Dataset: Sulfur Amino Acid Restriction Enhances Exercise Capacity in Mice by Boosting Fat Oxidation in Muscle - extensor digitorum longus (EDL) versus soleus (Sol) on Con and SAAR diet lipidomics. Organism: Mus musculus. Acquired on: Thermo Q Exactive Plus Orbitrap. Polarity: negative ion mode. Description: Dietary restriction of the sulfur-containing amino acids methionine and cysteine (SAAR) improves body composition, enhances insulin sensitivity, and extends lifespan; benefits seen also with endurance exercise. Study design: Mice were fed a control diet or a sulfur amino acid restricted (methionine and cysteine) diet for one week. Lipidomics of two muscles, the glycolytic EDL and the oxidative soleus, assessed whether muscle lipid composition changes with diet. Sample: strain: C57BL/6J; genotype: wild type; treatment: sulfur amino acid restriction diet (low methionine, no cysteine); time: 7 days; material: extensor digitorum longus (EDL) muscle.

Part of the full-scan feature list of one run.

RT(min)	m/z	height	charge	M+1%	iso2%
10.73	313.238	1.0e5	-	-	-
10.75	416.317	2.1e5	-	-	-
10.75	468.089	1.9e5	-	-	-
10.75	580.116	1.6e5	-	-	-
10.75	389.306	1.6e5	-	-	-
10.75	728.258	1.4e5	-	-	-
10.75	475.234	1.4e5	-	-	-
10.75	502.297	1.3e5	-	-	-
10.75	582.113	1.2e5	-	-	-
10.75	604.462	1.1e5	-	-	-
10.77	661.542	1.0e6	1	44	13
10.77	415.216	2.7e5	-	-	-
10.77	443.195	2.2e5	-	-	-
10.77	687.413	1.7e5	-	-	-
10.77	367.285	1.4e5	-	-	-
10.80	464.074	4.4e5	-	-	-
10.80	466.071	4.1e5	-	-	-
10.80	626.272	2.9e5	-	-	-
10.80	439.379	2.4e5	-	-	-
10.80	637.470	2.3e5	-	-	-
10.80	838.524	2.2e5	-	-	-
10.80	818.498	1.9e5	-	-	-
10.80	307.264	1.8e5	-	-	-
10.80	651.521	1.6e5	-	-	-
10.80	625.506	1.5e5	-	-	-
10.80	207.139	1.2e5	-	-	-
10.80	325.166	1.1e5	-	-	-
10.82	732.294	6.7e5	1	27	-
10.82	726.261	5.8e5	-	-	-
10.82	983.876	4.4e5	1	95	31
10.82	745.461	3.1e5	-	-	-
10.82	393.278	3.0e5	-	-	-
10.82	977.562	2.4e5	-	-	-
10.82	555.322	2.4e5	-	-	-
10.82	637.542	2.2e5	-	-	-
10.82	941.680	2.1e5	-	-	-
10.82	701.391	1.9e5	-	-	-
10.82	671.415	1.8e5	-	-	-
10.84	663.458	8.1e5	1	44	-
10.84	859.677	4.2e5	1	51	-
10.84	710.265	3.6e5	-	-	-
10.84	484.214	3.0e5	-	-	-
10.84	309.280	2.9e5	-	-	-
10.84	516.312	2.5e5	-	-	-
10.84	219.856	2.3e5	-	-	-
10.84	471.348	2.1e5	-	-	-
10.84	399.312	1.4e5	-	-	-
10.84	742.665	1.3e5	-	-	-
10.84	740.589	1.1e5	-	-	-
10.87	718.613	7.2e5	-	-	-
10.87	219.891	6.9e5	-	-	-
10.87	431.112	6.8e5	-	-	-
10.87	734.310	6.5e5	1	42	-
10.87	762.634	6.1e5	-	-	-
10.87	325.275	6.0e5	-	-	-
10.87	930.527	5.3e5	-	-	-
10.87	893.680	4.9e5	1	64	-
10.87	472.298	4.6e5	-	-	-
10.87	485.312	4.5e5	-	-	-
10.87	946.524	4.2e5	1	79	-
10.87	313.192	3.9e5	-	-	-
10.87	361.237	3.7e5	-	-	-
10.87	757.610	3.5e5	-	-	-
10.87	353.200	3.2e5	-	-	-
10.87	751.576	3.1e5	1	33	-
10.87	273.134	2.9e5	-	-	-
10.87	522.461	2.6e5	-	-	-
10.87	960.555	2.5e5	-	-	-
10.87	257.139	1.6e5	-	-	-
10.87	959.552	1.5e5	-	-	-
10.87	454.333	1.4e5	-	-	-
10.87	649.542	1.3e5	-	-	-
10.87	639.521	1.3e5	-	-	-
10.87	593.479	1.3e5	-	-	-
10.87	223.885	1.2e5	-	-	-
10.87	997.764	1.2e5	-	-	-
10.89	388.285	9.3e5	-	-	-
10.89	355.158	9.0e5	-	-	-
10.89	309.174	7.9e5	-	-	-
10.89	685.396	7.7e5	1	46	-
10.89	433.113	7.4e5	1	11	42
10.89	430.114	7.4e5	-	-	-
10.89	697.461	6.9e5	1	39	-
10.89	221.889	6.7e5	-	-	-
10.89	811.677	6.4e5	1	65	-
10.89	353.210	5.3e5	-	-	-
10.89	699.605	5.2e5	1	17	19
10.89	501.242	5.0e5	-	-	-
10.89	255.623	4.4e5	-	-	-
10.89	991.579	4.1e5	1	57	-
10.89	309.101	3.5e5	-	-	-
10.89	521.458	3.4e5	-	-	-
10.89	279.163	3.2e5	-	-	-
10.89	351.221	3.1e5	-	-	-
10.89	573.489	3.0e5	-	-	-
10.89	961.567	2.8e5	-	-	-
10.89	487.393	2.6e5	-	-	-
10.89	507.441	2.6e5	-	-	-
10.89	411.348	2.5e5	-	-	-
10.89	315.254	2.5e5	-	-	-
10.89	429.113	1.7e5	-	-	-
10.89	409.311	1.6e5	-	-	-
10.89	607.494	1.6e5	-	-	-
10.89	391.322	1.5e5	-	-	-
10.89	442.152	1.5e5	-	-	-
10.89	382.341	1.1e5	-	-	-
10.91	451.416	7.1e5	-	-	-
10.91	427.114	5.0e5	-	-	-
10.91	254.843	4.4e5	-	-	-
10.91	965.759	4.2e5	-	-	-
10.91	481.426	4.1e5	1	22	-
10.91	432.114	3.5e5	-	-	-
10.91	236.105	3.3e5	-	-	-
10.91	440.155	3.2e5	-	-	-
10.91	733.566	3.1e5	-	-	-
10.91	221.852	2.8e5	-	-	-
10.91	436.206	2.5e5	-	-	-
10.91	928.513	2.5e5	-	-	-
10.91	975.683	2.4e5	-	-	-
10.91	414.079	2.3e5	-	-	-
10.91	779.465	1.7e5	-	-	-
10.91	708.250	1.4e5	-	-	-
10.91	681.532	1.3e5	-	-	-
10.91	627.413	1.1e5	-	-	-
10.93	850.579	6.7e5	1	47	-
10.93	673.470	2.0e5	-	-	-
10.93	631.422	1.8e5	-	-	-
10.93	565.484	1.8e5	-	-	-
10.96	745.610	4.0e5	-	-	-
10.96	981.549	3.8e5	1	65	54
10.96	263.949	2.2e5	-	-	-
10.96	245.103	2.0e5	-	-	-
10.96	637.543	1.6e5	-	-	-
10.96	307.265	1.6e5	-	-	-
10.96	341.249	1.4e5	-	-	-
10.96	379.322	1.3e5	-	-	-
10.98	452.419	2.7e5	-	-	-
10.98	978.568	2.3e5	1	52	-
10.98	395.195	1.9e5	-	-	-
10.98	340.212	1.9e5	-	-	-
10.98	780.592	1.6e5	-	-	-
10.98	473.364	1.5e5	-	-	-
10.98	339.291	1.4e5	-	-	-
10.98	710.267	1.3e5	-	-	-
10.98	317.161	1.2e5	-	-	-
10.98	369.338	1.2e5	-	-	-
10.98	313.239	1.1e5	-	-	-
11.00	539.468	2.8e5	-	-	-
11.00	962.572	1.8e5	-	-	-
11.00	280.236	1.5e5	-	-	-
11.00	435.314	1.3e5	-	-	-
11.00	778.595	1.2e5	-	-	-
11.00	856.529	1.1e5	-	-	-
11.00	776.622	1.0e5	-	-	-
11.00	325.166	1.0e5	-	-	-
11.03	880.571	6.8e5	1	48	14
11.03	874.580	3.1e5	-	-	-
11.03	553.484	3.1e5	1	54	-
11.03	579.500	2.2e5	1	33	-
11.03	379.283	2.0e5	-	-	-
11.03	250.146	1.8e5	-	-	-
11.03	567.499	1.6e5	1	47	-
11.03	832.570	1.6e5	1	43	-
11.03	471.333	1.4e5	-	-	-
11.03	493.426	1.4e5	-	-	-
11.03	667.552	1.3e5	-	-	-
11.03	664.966	1.3e5	-	-	-
11.03	856.572	1.3e5	1	75	-
11.03	451.380	1.0e5	-	-	-
11.03	393.338	9.8e4	-	-	-
11.05	435.384	5.1e5	1	26	-
11.05	878.556	1.9e5	1	56	-
11.05	897.479	1.9e5	1	54	42
11.05	678.982	1.8e5	-	-	-
11.05	459.327	1.8e5	-	-	-
11.05	956.587	1.1e5	-	-	-
11.05	227.165	1.0e5	-	-	-
11.07	551.338	3.6e5	1	38	-
11.07	541.501	3.3e5	1	37	-
11.07	523.474	2.8e5	-	-	-
11.07	321.280	1.6e5	-	-	-
11.07	569.480	1.3e5	-	-	-
11.07	540.505	1.0e5	-	-	-
11.10	872.566	9.0e5	1	50	-
11.10	626.272	7.9e5	1	26	-
11.10	898.577	6.5e5	1	40	15
11.10	457.369	5.2e5	1	27	-
11.10	485.231	3.6e5	1	25	27
11.10	467.447	3.4e5	1	28	-
11.10	537.489	2.7e5	1	43	-
11.10	395.353	2.6e5	-	-	-
11.10	791.451	2.4e5	1	47	38
11.10	327.291	1.5e5	-	-	-
11.10	549.489	1.3e5	-	-	-
11.10	856.447	1.0e5	-	-	-
11.10	271.119	9.9e4	-	-	-
11.12	449.255	6.3e5	1	30	-
11.12	827.428	2.7e5	1	52	75
11.12	493.345	2.7e5	1	34	-
11.12	281.102	2.4e5	-	-	-
11.12	830.556	1.9e5	1	68	-
11.12	854.448	1.8e5	-	-	-
11.12	441.263	1.0e5	-	-	-
11.12	219.846	9.8e4	-	-	-
11.14	345.282	8.6e5	1	23	-
11.14	567.518	2.5e5	1	37	32
11.14	344.286	2.1e5	-	-	-
11.14	609.511	1.7e5	1	44	-
11.14	563.505	1.6e5	1	41	-
11.14	638.442	1.6e5	1	39	-
11.14	554.386	1.6e5	-	-	-
11.14	347.258	1.6e5	-	-	-
11.14	399.215	1.5e5	-	-	-
11.14	737.285	1.3e5	-	-	-
11.14	981.860	1.2e5	1	61	-
11.14	345.263	1.1e5	-	-	-
11.14	341.180	1.1e5	-	-	-
11.14	590.362	1.1e5	-	-	-
11.14	600.485	1.0e5	-	-	-
11.14	468.281	1.0e5	-	-	-
11.14	642.496	9.9e4	-	-	-
11.17	363.252	1.0e6	1	22	-
11.17	466.369	8.7e5	1	41	8
11.17	385.186	2.6e5	1	26	-
11.17	511.274	2.0e5	1	30	-
11.17	617.382	1.8e5	-	-	-
11.17	529.366	1.6e5	1	46	-
11.17	502.346	1.3e5	-	-	-
11.17	547.473	1.1e5	-	-	-
11.17	391.265	1.0e5	-	-	-
11.19	399.252	2.0e5	-	-	-
11.19	445.256	1.4e5	-	-	-
11.19	319.301	1.1e5	-	-	-
11.22	794.499	1.0e6	1	54	15
11.22	615.443	2.1e5	1	38	-
11.22	922.581	1.2e5	-	-	-
11.22	355.265	1.1e5	-	-	-
11.22	527.395	1.0e5	-	-	-
11.24	605.406	1.7e5	1	36	-
11.24	463.012	1.6e5	-	-	-
11.24	818.536	1.3e5	1	62	-
11.24	463.319	1.2e5	-	-	-
11.24	555.517	1.2e5	-	-	-
11.24	416.022	1.1e5	-	-	-
11.24	551.504	9.9e4	-	-	-
11.26	463.416	3.9e5	1	29	-
11.26	455.354	2.1e5	1	38	-
11.26	310.275	1.8e5	-	-	-
11.29	468.089	4.2e5	1	24	58
11.29	418.297	3.4e5	1	28	-
11.29	223.029	1.3e5	-	-	-
11.29	984.570	1.2e5	1	66	-
11.29	453.338	1.1e5	-	-	-
11.31	558.438	1.1e5	-	-	-
11.31	255.106	1.1e5	-	-	-
11.33	331.265	7.4e5	1	23	-
11.33	501.409	3.9e5	1	37	29
11.33	528.427	3.0e5	1	31	-
11.33	776.488	1.2e5	1	44	-
11.33	453.396	1.0e5	-	-	-
11.36	865.503	4.5e5	1	58	17
11.36	547.435	1.4e5	-	-	-
11.36	418.333	1.1e5	-	-	-
11.38	535.473	6.2e5	1	39	-
11.38	817.503	4.0e5	1	53	19
11.38	425.364	1.1e5	-	-	-
11.40	323.296	6.0e5	1	22	-
11.40	820.514	4.2e5	1	49	-
11.40	389.270	4.0e5	1	28	-
11.40	257.819	2.1e5	-	-	-
11.40	769.503	2.1e5	1	56	-
11.40	598.469	1.8e5	1	36	-
11.40	628.568	1.2e5	-	-	-
11.40	679.983	1.1e5	-	-	-
11.43	355.286	6.8e5	1	22	-
11.43	626.272	6.3e5	1	29	8
11.43	655.422	4.8e5	1	44	9
11.43	481.463	2.2e5	1	33	-
11.43	312.299	2.1e5	-	-	-
11.43	509.421	1.2e5	-	-	-
11.43	402.302	1.1e5	-	-	-
11.43	255.197	1.0e5	-	-	-
11.45	539.505	4.3e5	1	40	-
11.45	969.861	3.9e5	1	71	25
11.45	433.255	3.4e5	1	26	-
11.45	561.488	1.9e5	-	-	-
11.45	386.270	1.1e5	-	-	-
11.47	975.547	2.3e5	1	60	-
11.47	961.569	1.5e5	1	52	-
11.47	327.208	1.4e5	-	-	-
11.47	515.258	1.4e5	-	-	-
11.47	333.280	1.3e5	-	-	-
11.47	430.090	1.2e5	-	-	-
11.47	449.330	1.1e5	-	-	-
11.47	335.296	9.9e4	-	-	-
11.47	806.609	9.9e4	-	-	-
11.47	432.088	9.8e4	-	-	-
11.50	311.296	1.0e6	-	-	-
11.50	593.516	2.4e5	1	46	-
11.50	465.009	1.3e5	-	-	-
11.52	307.265	5.3e5	1	21	-
11.52	466.073	4.1e5	1	24	64
11.52	255.822	2.0e5	-	-	-
11.52	467.411	1.2e5	-	-	-
11.54	319.264	2.0e5	1	24	-
11.54	931.594	2.0e5	1	73	-
11.54	403.264	1.7e5	1	32	-
11.54	626.501	9.9e4	-	-	-
11.57	369.301	6.4e5	1	23	-
11.57	509.458	3.2e5	1	38	-
11.57	343.265	1.8e5	-	-	-
11.59	383.354	1.2e5	-	-	-
11.61	479.447	1.0e6	1	33	-
11.61	778.504	6.1e5	1	49	-
11.61	579.133	1.5e5	-	-	-
11.61	339.302	1.5e5	-	-	-
11.61	542.443	1.2e5	-	-	-
11.61	581.130	9.8e4	-	-	-
11.61	535.401	9.8e4	-	-	-
11.64	623.527	3.2e5	1	39	-
11.64	411.385	1.4e5	1	34	-
11.64	471.333	1.3e5	-	-	-
11.64	406.278	1.3e5	-	-	-
11.66	806.533	3.9e5	1	49	-
11.66	706.280	9.9e4	-	-	-
11.69	872.567	4.0e5	1	51	-
11.69	565.521	2.5e5	1	44	-
11.69	628.517	1.1e5	-	-	-
11.69	523.401	1.1e5	-	-	-
11.71	734.311	4.8e5	1	31	-
11.71	337.312	3.4e5	1	24	-
11.71	876.598	3.2e5	1	53	-
11.71	595.531	2.8e5	1	43	-
11.71	709.011	1.8e5	-	-	-
11.71	693.473	1.6e5	1	51	-
11.71	802.504	1.1e5	1	56	-
11.73	553.448	1.0e5	-	-	-
11.76	878.499	2.6e5	1	57	-
11.76	743.488	1.4e5	1	42	-
11.76	515.215	1.1e5	-	-	-
11.78	818.499	1.4e5	-	-	-
11.78	747.612	1.4e5	1	35	-
11.78	780.515	1.2e5	1	50	-
11.78	729.475	1.1e5	-	-	-
11.78	789.495	1.1e5	1	49	-
11.80	654.303	1.0e6	1	31	5
11.80	830.498	2.2e5	1	73	28
11.83	896.567	7.7e5	1	48	-
11.83	915.548	5.4e5	1	53	-
11.85	918.522	1.3e5	1	59	-
11.85	385.156	1.2e5	-	-	-
11.85	651.558	1.1e5	-	-	-
11.88	518.243	6.4e5	1	39	13
11.88	819.519	5.6e5	-	-	-
11.88	771.519	5.5e5	1	48	12
11.88	385.169	4.0e5	1	26	16
11.88	439.215	3.2e5	1	29	-
11.88	537.251	1.8e5	1	47	-
11.88	454.942	1.5e5	-	-	-
11.88	911.503	1.4e5	-	-	-
11.88	912.505	1.4e5	-	-	-
11.90	924.597	5.0e5	1	52	-
11.90	719.488	4.1e5	1	42	-
11.90	347.296	1.0e5	-	-	-
11.92	467.104	3.6e5	-	-	-
11.92	774.529	1.7e5	-	-	-
11.92	407.315	1.6e5	-	-	-
11.92	858.522	1.3e5	-	-	-
11.92	384.320	1.1e5	-	-	-
11.92	833.520	1.1e5	-	-	-
11.92	834.527	1.0e5	-	-	-
11.94	881.518	9.1e5	1	35	-
11.94	880.514	7.2e5	-	-	-
11.94	513.343	5.6e5	-	-	-
11.94	750.306	3.2e5	-	-	-
11.94	760.516	2.5e5	-	-	-
11.94	691.556	1.3e5	-	-	-
11.97	447.106	7.4e5	-	-	-
11.97	958.560	6.0e5	-	-	-
11.97	734.310	5.5e5	-	-	-
11.97	991.578	3.2e5	1	93	-
11.97	463.380	2.9e5	-	-	-
11.97	719.618	2.0e5	-	-	-
11.99	416.317	9.8e5	1	29	-
11.99	493.463	8.4e5	1	31	-
11.99	341.223	5.4e5	-	-	-
11.99	384.192	4.4e5	-	-	-
11.99	595.530	3.2e5	-	-	-
11.99	245.103	2.0e5	-	-	-
12.01	753.524	9.7e5	1	50	-
12.01	279.163	9.4e5	-	-	-
12.01	473.282	9.1e5	-	-	-
12.01	685.395	8.1e5	1	41	-
12.01	931.593	7.5e5	1	85	-
12.01	828.517	7.4e5	1	60	-
12.01	220.147	6.3e5	-	-	-
12.01	457.144	6.0e5	-	-	-
12.01	581.515	6.0e5	-	-	-
12.01	219.892	5.8e5	-	-	-
12.01	814.503	5.7e5	-	-	-
